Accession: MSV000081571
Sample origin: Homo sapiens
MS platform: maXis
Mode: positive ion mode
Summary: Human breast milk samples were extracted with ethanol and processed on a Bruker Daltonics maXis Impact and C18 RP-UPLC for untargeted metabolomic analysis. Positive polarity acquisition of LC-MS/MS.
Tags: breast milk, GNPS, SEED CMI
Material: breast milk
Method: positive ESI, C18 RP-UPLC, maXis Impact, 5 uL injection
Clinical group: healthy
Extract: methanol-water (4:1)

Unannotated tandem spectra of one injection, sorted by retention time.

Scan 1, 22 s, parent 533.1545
91.0435 2.9
127.0398 2.7
182.0344 22.6
191.0387 41.8
200.0444 23.5
209.0537 3.3
219.0168 2.4
242.0543 4.9
251.0597 4.2
261.0279 5.2
263.0603 24.3
264.0631 2.9
272.0650 48.5
279.0406 11.5
280.0415 2.7
281.0707 24.0
293.0719 2.9
321.0511 15.4
323.0791 2.6
332.0845 4.4
344.0859 9.0
353.0909 35.4
354.0980 3.2
362.0960 100.0
363.0716 3.6
363.0989 7.9
364.0883 3.1
381.0744 5.7

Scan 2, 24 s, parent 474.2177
85.0284 5.9
86.0977 27.2
87.1009 6.8
88.0404 3.4
97.0303 2.3
99.0443 2.0
115.0388 2.5
130.0475 3.8
132.0762 6.4
132.1006 100.0
133.0667 2.4
133.1060 11.2
134.0463 2.5
134.1034 2.1
145.0472 13.9
145.0959 2.6
163.0659 6.3
163.0901 3.2
182.0337 5.2
191.0352 2.2
255.0931 2.1
263.0546 4.3
273.0239 3.3
362.0956 3.7
365.0996 3.2

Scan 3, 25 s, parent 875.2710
353.0938 4.6
362.0969 100.0
363.0999 4.6
364.0937 2.3
533.1535 12.9
533.6609 3.1
534.1562 3.0

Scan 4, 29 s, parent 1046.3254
163.0589 5.4
325.1143 5.2
343.1220 8.1
360.1479 2.4
362.0972 100.0
363.0991 10.4
364.0939 2.2
365.1050 15.9
366.1082 2.1
533.1536 40.1
533.6526 17.7
534.1567 7.5
534.6586 2.0

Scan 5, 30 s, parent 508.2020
91.0424 2.5
103.0531 3.6
120.0813 100.0
121.0826 4.2
127.0391 3.2
131.0502 6.9
131.0934 2.2
145.0521 2.4
149.0618 8.9
163.0564 2.3
166.0865 72.8
166.1224 2.5
167.0878 4.4
261.0315 4.0
264.0666 2.6
321.0474 3.8
362.0925 3.6
365.1047 10.5

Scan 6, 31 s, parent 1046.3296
163.0596 3.4
325.1119 4.6
343.1235 5.2
360.1495 2.2
362.0980 100.0
363.0970 5.3
365.1069 13.7
533.1548 40.7
533.6558 15.8
534.1553 7.3
534.6518 2.3

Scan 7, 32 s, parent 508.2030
85.0303 2.3
97.0265 2.6
103.0547 3.2
107.0478 3.0
111.0485 3.2
120.0811 100.0
130.0621 2.4
131.0491 3.6
131.0673 2.2
132.0500 5.2
149.0576 4.1
166.0864 76.8
167.0874 7.7
168.0920 3.1
191.0390 2.9
199.0642 3.0
261.0242 4.4
263.0557 4.3
265.0551 2.2
279.0357 2.5
281.0674 2.3
302.0862 2.4
321.0515 3.0
347.1022 2.2
362.0979 2.6
365.1055 25.9
366.1127 2.2
451.1382 2.1

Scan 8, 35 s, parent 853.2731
138.0591 4.7
166.0891 2.5
168.0717 3.9
204.0870 2.6
362.0961 3.1
365.1043 11.7
366.1410 2.4
379.0273 2.0
418.5088 2.4
508.1538 8.5
508.6555 2.0
511.1640 100.0
512.1704 21.8
513.1708 4.2
514.1948 2.4
521.0463 2.4

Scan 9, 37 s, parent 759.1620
177.0069 8.2
261.0265 13.1
279.0421 45.8
321.0489 47.8
322.1082 7.5
337.0162 7.9
365.1116 6.8
366.1314 8.3
367.1055 10.5
391.7698 8.8
393.0705 20.4
417.0420 38.5
418.0488 7.3
419.0504 8.4
435.0569 36.9
437.0519 21.4
437.0973 6.6
439.0536 8.7
482.1411 9.0
483.1035 100.0
484.1129 12.6
513.1189 6.1
543.1201 11.2
602.9053 6.6
603.1449 48.5
604.1596 21.1
613.5988 6.4
759.1545 11.7

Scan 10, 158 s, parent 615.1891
140.0732 4.9
266.0337 6.8
279.0910 8.3
301.0718 11.4
323.0553 5.5
326.0511 4.9
337.1041 100.0
338.1096 20.0
339.2330 5.0
371.0629 6.8
382.0409 5.6
385.0334 5.2
387.0081 4.6
412.4569 5.5
413.8708 5.3
429.3101 4.5
442.0866 5.0
458.9615 5.0
475.5208 6.1
479.4566 4.7
479.6573 6.1
482.9615 6.0
486.8877 7.5
504.0677 5.6
524.0272 4.7
591.9468 5.6

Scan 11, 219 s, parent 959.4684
112.0928 6.1
143.1121 5.6
189.1198 5.4
199.0740 6.7
211.1487 8.1
232.0900 5.9
284.1582 6.2
286.1750 100.0
287.1791 11.9
288.1775 9.0
302.1760 5.6
309.0616 6.0
313.1349 5.9
386.2495 8.1
429.2298 7.2
500.3104 6.0
666.3085 7.0
721.6374 5.4
768.2108 6.6
783.3736 7.0
788.1003 6.3
826.1397 6.7
830.1331 5.7
830.3973 5.5
858.9040 10.4
888.6746 7.0
893.7300 5.9
955.7717 7.5

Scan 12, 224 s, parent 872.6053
101.0760 6.8
129.1030 13.6
138.0509 6.7
157.1333 56.7
183.1499 31.3
184.1523 6.6
185.1281 10.0
199.0699 6.7
211.1420 26.5
215.1443 9.7
216.0965 8.3
244.0964 28.2
257.1722 6.6
286.1776 100.0
287.1792 29.1
301.2077 8.3
428.2214 16.2
512.7915 7.6
523.6130 7.7
597.2499 7.3
634.7680 7.9
714.8866 6.5
726.3863 10.4
751.3550 6.6
772.4611 6.5
802.3248 6.7
806.2399 7.6
858.6658 8.2

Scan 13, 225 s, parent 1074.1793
107.9686 6.9
130.0650 7.4
135.0052 7.2
175.0665 7.2
183.1551 6.2
189.1268 21.6
197.1300 6.3
211.1405 6.7
244.0899 8.4
286.1772 100.0
287.1843 13.2
303.1700 6.1
365.0939 7.7
385.2357 10.3
394.9173 6.4
477.1930 6.5
608.2690 8.3
644.0435 5.9
718.8411 7.2
818.9703 6.0
875.0568 7.2
881.3145 6.3
931.0828 7.0
932.3731 7.4
945.6237 6.1
946.7855 6.4
979.1152 7.8
980.1235 7.4

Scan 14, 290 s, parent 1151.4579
183.1493 45.3
211.1421 27.7
226.1212 100.0
233.1299 17.7
245.1279 27.1
268.1621 29.6
282.1806 21.1
316.1984 26.3
318.1458 19.9
324.2301 31.2
340.1595 37.6
410.2396 38.6
436.2560 18.1
453.2470 31.7
465.2169 26.8
473.2418 36.9
507.2607 22.7
566.3280 20.6
578.2936 23.9
578.3289 20.5
584.3123 32.7
584.8060 30.6
682.3613 16.4
683.3633 21.3
684.3734 18.2
788.4317 19.3
889.5483 18.3
994.4771 17.1

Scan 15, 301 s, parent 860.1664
101.0727 18.6
110.0718 22.2
129.1020 49.3
183.1494 57.9
197.1290 31.5
198.1222 33.6
200.1369 15.4
211.1432 81.9
217.1322 24.3
226.1180 100.0
226.1562 32.7
242.1476 14.9
323.1760 26.8
325.1878 16.0
354.1747 26.5
422.2369 15.6
426.2287 14.5
436.2546 35.1
440.2567 15.7
448.2287 16.3
453.2463 21.4
507.2254 23.2
511.2858 18.4
598.3016 21.9
624.3715 36.3
692.0547 18.9
697.3766 16.7
729.4139 14.3

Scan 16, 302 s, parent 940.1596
110.0696 14.9
129.1040 27.1
183.1470 54.8
197.1270 17.1
198.1222 21.9
211.1454 53.8
212.1477 19.5
217.1396 18.4
226.1186 100.0
227.1206 15.0
245.1313 17.1
309.1561 16.1
323.1685 26.4
325.1921 14.8
339.2000 27.5
354.1775 25.9
381.2139 14.6
388.1674 15.1
444.2361 14.8
454.2515 17.5
470.2392 14.8
507.2226 19.7
511.2887 20.4
584.3283 16.5
598.3057 26.0
624.3679 27.5
640.8755 19.2
753.4457 17.9

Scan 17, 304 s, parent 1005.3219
159.0906 21.4
183.1515 72.0
197.1269 15.7
198.1256 25.4
211.1424 52.7
226.1177 100.0
245.1265 19.5
260.1048 19.3
268.1677 14.2
323.1708 36.4
327.1659 23.5
339.2053 16.1
341.1849 16.1
355.1761 18.5
388.1591 16.1
408.2530 14.5
436.2606 28.5
440.2484 18.8
448.2346 17.5
453.2461 35.0
470.2800 18.0
507.2264 19.0
598.2980 26.0
624.3712 22.5
625.3767 18.5
631.3641 15.0
640.3881 15.0
641.3605 16.5

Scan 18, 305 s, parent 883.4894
129.1019 20.3
183.1468 53.7
198.1217 24.0
211.1444 50.2
212.1455 17.2
217.1332 17.3
226.1190 100.0
226.1586 12.0
245.1269 14.0
260.1064 12.4
323.1726 35.8
327.1726 10.9
339.2018 14.5
341.1850 25.3
342.1853 15.2
359.2081 12.1
436.2547 14.6
440.2475 13.0
470.2576 11.3
484.7826 10.8
507.2228 18.3
511.3058 12.3
533.3080 13.0
598.2976 13.2
624.3743 15.9
625.3706 10.5
640.3714 14.6
641.3667 10.9

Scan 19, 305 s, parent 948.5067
115.0896 23.0
120.0820 13.4
136.0784 14.7
169.0978 16.3
169.1334 12.3
183.1484 57.6
198.1220 27.6
211.1434 31.2
226.1179 100.0
227.1167 19.2
233.1302 12.3
245.1266 17.4
252.1109 20.8
261.1289 14.0
295.1702 15.1
323.1717 28.3
340.1896 16.7
421.2820 13.0
436.2468 29.9
437.2581 14.2
448.2386 13.5
453.2501 12.9
470.2475 17.2
578.3090 12.0
598.2987 13.1
624.3790 13.5
697.3687 12.0
889.5267 15.2

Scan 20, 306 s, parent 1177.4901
183.1509 35.3
211.1411 31.7
226.1193 100.0
227.1197 16.7
228.1340 16.4
309.1561 14.3
323.1713 34.3
339.2049 19.3
341.1810 83.0
342.1831 18.7
343.1903 12.6
354.1726 13.2
397.2208 12.7
419.2256 14.8
436.2550 33.7
437.2605 12.5
453.2495 15.4
511.2845 26.8
533.3123 16.2
598.2934 18.8
624.3729 16.2
887.4699 14.3
888.4750 13.6
905.4850 14.8
906.4871 12.5
953.1105 13.5
1059.6261 18.9
1133.6301 16.3

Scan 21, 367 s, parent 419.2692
211.1000 16.0
212.1092 3.3
229.1102 20.2
247.1221 73.7
248.1259 8.8
249.1248 2.7
265.1323 100.0
266.1340 8.8
267.1442 3.3
283.1444 12.6
419.2685 5.1

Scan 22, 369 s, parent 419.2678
121.1015 2.5
139.9826 3.8
147.9984 2.7
149.0547 2.6
191.0869 2.8
203.0304 3.5
204.9843 3.0
211.0971 16.0
213.1389 4.8
229.1098 20.1
231.1213 3.7
247.1221 57.8
248.1246 9.1
248.9220 2.7
251.8432 2.7
252.9781 2.9
255.2831 3.2
257.9959 3.0
265.1322 100.0
266.1393 10.1
267.1398 2.6
283.1468 18.2
288.1501 5.0
292.9276 2.4
324.9139 2.6
354.9515 2.9
403.1224 2.6
419.2741 4.0

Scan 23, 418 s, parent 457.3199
239.1312 12.4
240.1362 2.6
257.1436 19.4
258.1474 2.9
275.1529 100.0
276.1560 13.0
277.1845 5.1
293.1636 48.6
294.1680 6.0
311.1704 4.4

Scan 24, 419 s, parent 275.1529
137.0314 1.9
141.0235 2.0
141.0742 1.8
144.0092 2.1
174.9286 1.7
177.0426 1.6
179.0664 1.5
195.1363 1.7
205.0400 1.5
218.1166 2.1
234.0803 1.5
239.1353 21.9
240.1392 1.9
241.1395 1.8
247.0975 1.6
257.1422 23.2
258.1463 4.4
259.1764 2.2
260.1385 1.6
275.1541 100.0

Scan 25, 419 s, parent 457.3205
239.1315 17.3
257.1425 23.3
258.1449 2.3
275.1541 100.0
276.1583 10.1
277.1494 2.1
277.1878 5.7
293.1646 50.6
294.1657 4.3
311.1743 5.6

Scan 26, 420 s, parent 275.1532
98.9745 2.1
101.0724 2.1
127.0627 2.4
131.0033 1.8
146.9984 4.9
152.0865 2.7
167.0271 2.2
171.9958 2.0
209.0701 2.0
212.1471 4.5
223.1490 2.5
238.1608 2.4
239.1312 22.6
240.1382 2.0
242.1189 2.1
257.1417 24.6
258.1442 8.1
258.7454 2.7
259.1730 2.9
273.1364 1.9
275.1535 100.0

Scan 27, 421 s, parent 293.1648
132.0430 3.0
161.1312 2.9
162.0107 2.8
163.0642 3.8
173.0882 2.8
203.1419 3.4
203.1930 2.9
216.0917 2.7
218.8676 3.5
225.1168 2.8
233.1230 4.1
239.1322 19.1
240.1354 5.8
257.1419 28.0
269.2100 2.9
275.1516 100.0
276.1558 11.9
277.1594 4.1
293.1616 49.0

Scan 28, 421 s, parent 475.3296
153.0166 3.4
235.0786 3.2
239.1332 10.5
257.1443 24.3
258.1525 4.4
275.1544 100.0
275.2098 6.8
276.0616 4.8
276.1661 10.7
277.1519 5.5
277.1899 5.3
291.1694 3.6
293.1643 31.4
294.1656 8.9
295.1746 4.7
301.9224 3.2
310.0495 4.2
311.1842 9.8
317.8268 3.2
337.2054 3.5
339.2373 3.4
391.1099 3.2
419.2248 3.6

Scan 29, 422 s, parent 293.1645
105.0679 4.1
135.1225 4.1
140.8938 3.3
146.0478 4.7
177.1080 3.7
184.9416 3.1
221.1352 3.1
239.1313 21.3
248.1257 3.5
257.1416 18.7
258.1475 7.7
260.9475 3.3
275.1520 100.0
275.1953 4.0
276.1575 19.2
277.1858 4.7
279.1320 3.5
293.1624 35.4

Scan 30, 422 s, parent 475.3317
157.0020 5.7
165.0560 6.6
231.0166 5.4
239.1306 20.8
253.0357 9.0
257.1416 50.0
257.3085 4.9
275.1522 100.0
276.1588 11.3
277.1616 8.7
293.1290 5.5
293.1648 55.9
294.1708 11.6
297.1503 5.9
301.0454 5.4
304.1805 6.4
311.1737 7.2
320.9763 6.4
400.0529 5.0
432.0007 6.1
450.2980 4.8
457.3202 6.6

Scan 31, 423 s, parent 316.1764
105.0353 11.0
106.0335 3.5
116.0717 3.4
131.9742 3.3
149.0594 15.4
152.0268 4.1
157.0753 4.5
158.9703 5.4
174.0526 5.0
177.0017 3.8
214.9915 3.7
230.9855 4.4
239.1300 30.8
251.0741 5.2
257.1451 21.9
257.2849 3.9
258.1474 9.0
272.1185 3.6
275.1518 100.0
276.1579 15.4
277.1984 5.0
278.0165 3.4
293.1614 40.7
294.1756 5.8
296.9910 3.8
297.1940 3.7
309.1333 5.0
311.1819 5.4

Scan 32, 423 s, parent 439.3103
115.0167 7.1
181.1639 4.5
201.1882 5.2
207.0273 5.1
234.9150 6.1
239.1348 10.4
255.1247 4.8
257.1456 8.5
269.0320 5.8
275.1519 100.0
275.3097 4.6
276.1522 9.4
277.1643 6.4
279.0491 4.8
293.1661 73.6
293.2355 6.1
294.1664 12.0
302.9378 4.8
333.0033 4.4
373.0232 5.5
419.0556 4.6
419.1862 7.1
437.2011 5.4

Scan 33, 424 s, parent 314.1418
93.0693 9.6
105.0355 11.3
116.0051 7.6
130.1183 6.8
134.9753 9.9
149.0585 16.7
151.0205 11.3
153.0169 7.1
166.0343 6.2
169.0770 6.7
193.0410 7.2
239.1315 20.7
239.1610 6.6
253.0973 6.1
257.1418 30.5
267.1252 6.2
269.0971 13.5
271.1032 6.5
275.1554 100.0
275.2717 6.0
276.1561 16.7
277.1606 8.7
291.1262 13.2
293.1645 31.2
294.1729 10.7
296.0597 7.5
309.1368 13.4
311.1731 16.3

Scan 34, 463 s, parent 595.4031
317.1797 57.7
318.1831 14.1
319.1731 3.1
335.1896 100.0
336.1964 14.2
337.1847 3.2
353.1987 2.6

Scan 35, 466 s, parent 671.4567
149.0925 5.2
195.8720 4.9
267.1723 5.5
317.1766 67.1
318.1936 10.5
319.1901 13.7
321.1137 6.2
326.9992 5.7
329.2441 4.8
335.1887 100.0
336.1885 16.3
337.2063 40.4
337.3188 5.3
338.2037 14.7
342.9340 8.1
354.1905 5.3
355.1779 5.5
355.2170 9.0
356.2316 5.5
358.1407 5.5
370.2141 5.1
393.2375 13.7
394.2320 6.9
402.7912 5.6
461.6920 5.5
508.1444 5.6
669.3256 9.2
671.4614 5.9

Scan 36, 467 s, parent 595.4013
95.0858 7.1
123.0088 2.7
135.1114 4.1
179.0229 3.0
209.0812 2.8
227.0984 2.9
279.0855 2.7
287.0869 3.6
292.2973 4.2
293.1723 3.2
305.2454 2.8
312.1873 3.0
317.1799 87.7
318.0842 2.9
318.1821 15.3
319.1862 5.3
321.2026 4.0
331.2217 3.1
332.1546 3.1
335.1892 100.0
336.1937 14.4
337.1926 4.9
339.2868 4.7
375.9075 2.9
468.2278 3.2

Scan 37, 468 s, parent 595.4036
168.0782 6.6
243.2029 3.7
302.2207 4.4
317.1776 83.6
318.1805 24.0
323.1947 6.3
335.1898 100.0
336.1926 12.9
337.2022 5.0
338.2173 4.5
339.1908 4.1
339.3004 5.6
413.2707 4.7
453.0370 3.8
472.2699 3.6
486.1722 4.2
593.5022 3.5

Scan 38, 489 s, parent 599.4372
319.1944 20.3
320.1974 3.1
337.2051 100.0
338.2090 18.2
339.2046 2.2
355.2158 17.3
356.2195 3.0
357.2230 2.7
357.2492 2.6

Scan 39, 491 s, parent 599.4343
319.1957 27.1
320.1979 6.7
321.2277 2.7
337.2065 100.0
338.2093 14.1
339.2342 2.3
355.2154 20.4
356.2184 6.5

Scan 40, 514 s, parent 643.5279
184.0734 13.1
254.2472 2.8
297.8701 3.0
338.2877 3.3
339.2217 8.5
339.2961 5.1
357.2304 3.8
361.1435 3.4
365.1097 3.6
389.1261 3.5
489.2250 2.8
641.3621 4.3
641.4461 9.1
643.5298 100.0

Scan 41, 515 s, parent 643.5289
99.0824 6.2
178.9604 5.0
184.0720 15.3
186.0314 5.5
191.0258 4.8
227.1356 4.5
338.0327 4.9
338.2826 4.7
339.2144 4.7
339.2837 9.6
357.2376 5.7
358.2479 4.6
457.1202 4.4
509.3909 5.8
572.8730 5.4
579.9610 5.3
597.4520 5.0
605.0898 5.6
630.5703 4.3
641.3795 4.2
641.4365 18.4
641.9255 13.2
643.5268 100.0

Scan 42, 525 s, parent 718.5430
81.0687 3.1
137.1348 5.2
151.1500 2.8
170.9958 3.5
184.0742 43.6
184.1065 5.4
185.0773 4.3
239.2459 4.4
247.2499 3.2
264.2511 3.5
265.2498 3.9
282.2857 7.2
295.0497 3.6
338.2821 2.8
339.1512 3.0
351.3195 3.2
367.3201 3.1
381.3024 2.9
410.2149 3.2
419.2618 3.3
452.2822 3.1
496.3467 4.5
509.8682 3.2
577.5201 100.0
578.5233 46.6
579.5283 16.9
580.5565 2.9
628.9747 3.1

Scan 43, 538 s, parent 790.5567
109.1017 3.9
120.9683 2.7
184.0745 100.0
185.0749 13.4
263.2417 3.7
265.2586 2.2
267.2659 2.6
337.2763 2.6
341.3035 3.8
350.2685 4.4
603.5356 48.2
604.5413 18.6
605.5488 11.0
606.5540 4.4
649.5143 2.1
653.5425 2.3
787.6105 2.1
787.6810 2.6
788.5303 2.1
788.6091 2.7

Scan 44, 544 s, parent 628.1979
149.0445 8.4
167.0565 9.1
223.0649 44.6
224.0640 11.4
225.0454 25.0
226.0437 9.7
227.0229 8.6
268.9918 6.9
281.0550 17.8
285.0104 49.5
286.0136 11.4
287.0110 6.0
297.0839 8.7
299.0634 59.5
300.0627 15.9
301.0548 11.3
303.0220 10.2
341.0225 14.8
355.0739 100.0
356.0723 24.5
357.0674 20.1
359.0318 32.8
361.0255 10.1
362.0325 6.4
371.1023 24.9
373.0887 9.3
374.0739 7.0
429.0806 7.8

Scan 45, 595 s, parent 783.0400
101.0584 7.1
117.0919 4.8
175.1286 10.6
184.0736 100.0
197.1110 4.6
203.1292 13.2
215.1650 5.1
221.1461 4.8
233.1761 17.1
234.1997 6.8
291.2160 6.8
365.1005 5.1
366.1358 4.4
399.2329 8.2
417.2494 11.7
475.2818 8.8
531.1405 4.8
533.3328 15.6
591.3668 11.2
601.5308 4.4
644.4298 4.4
649.4235 14.0
685.4734 5.2
705.3796 5.7
705.4396 4.4
707.4659 5.7
708.4583 7.0
766.4888 5.2

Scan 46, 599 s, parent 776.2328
223.0624 34.3
224.0669 8.6
225.0474 13.1
226.0437 10.3
239.0917 5.4
266.9951 8.6
268.9818 5.6
281.0493 21.5
285.0121 23.4
297.0813 13.0
299.0645 58.3
300.0673 8.1
303.0207 8.0
341.0190 10.3
355.0696 100.0
356.0739 29.4
357.0711 19.7
359.0269 47.8
360.0296 16.6
361.0231 4.6
371.1019 35.5
372.1009 9.2
373.0815 18.4
374.0816 4.9
415.0396 5.2
429.0938 16.7
430.0920 10.6
445.1197 9.6

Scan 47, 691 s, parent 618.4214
121.0631 17.3
133.0851 18.5
141.0196 17.3
189.1628 19.7
191.1114 17.7
209.0064 17.5
289.9441 26.7
334.9980 17.7
351.9382 17.1
356.0789 15.7
372.9919 18.7
393.9825 48.6
475.9945 18.7
540.0121 100.0
540.0705 16.5
